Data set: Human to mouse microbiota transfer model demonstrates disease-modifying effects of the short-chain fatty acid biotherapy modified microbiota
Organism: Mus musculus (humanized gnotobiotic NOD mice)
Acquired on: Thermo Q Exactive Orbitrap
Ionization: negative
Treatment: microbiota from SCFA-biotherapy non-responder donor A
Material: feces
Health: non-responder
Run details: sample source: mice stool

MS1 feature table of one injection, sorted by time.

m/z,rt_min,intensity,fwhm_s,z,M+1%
264.0512,15.59,4.0e5,21,-,-
434.2140,15.59,3.6e5,21,-,-
334.1257,15.61,1.6e6,16,1,14
210.0077,15.61,3.8e5,15,-,-
117.0268,15.62,4.0e5,16,-,-
366.0496,15.64,9.1e5,25,1,18
178.0720,15.64,3.9e5,23,-,-
257.1255,15.66,2.1e6,15,1,11
208.0285,15.66,3.7e5,15,-,-
329.1468,15.66,3.4e5,16,-,-
264.1087,15.67,1.6e6,37,1,14
273.1452,15.67,1.4e6,16,-,-
148.0614,15.67,1.3e6,15,-,-
207.0158,15.67,7.6e5,14,-,-
444.1814,15.67,6.5e5,32,-,-
99.0086,15.67,5.8e5,19,-,-
203.0673,15.69,1.9e6,35,1,7
129.0193,15.69,1.0e6,25,-,-
347.0970,15.69,4.5e5,20,-,-
450.1995,15.69,4.1e5,15,-,-
295.0669,15.69,3.5e5,15,-,-
301.1511,15.70,2.7e6,30,1,14
294.0831,15.70,1.2e6,19,-,-
346.0557,15.70,1.1e6,15,1,12
201.0404,15.70,1.1e6,18,-,-
419.1309,15.70,6.0e5,24,-,-
154.9751,15.70,4.8e5,15,-,-
227.0560,15.70,4.7e5,18,-,-
229.0825,15.70,4.4e5,15,-,-
260.1249,15.70,4.0e5,15,-,-
261.0285,15.72,1.1e6,19,-,-
223.0457,15.72,4.5e5,24,-,-
117.0324,15.72,3.7e5,14,-,-
358.1618,15.73,1.6e6,21,-,-
222.0774,15.73,4.4e5,15,-,-
284.0893,15.73,3.5e5,12,-,-
443.1779,15.75,3.1e6,29,-,-
251.0559,15.75,8.2e5,16,-,-
433.1812,15.75,5.2e5,29,-,-
322.1142,15.76,1.6e6,19,1,16
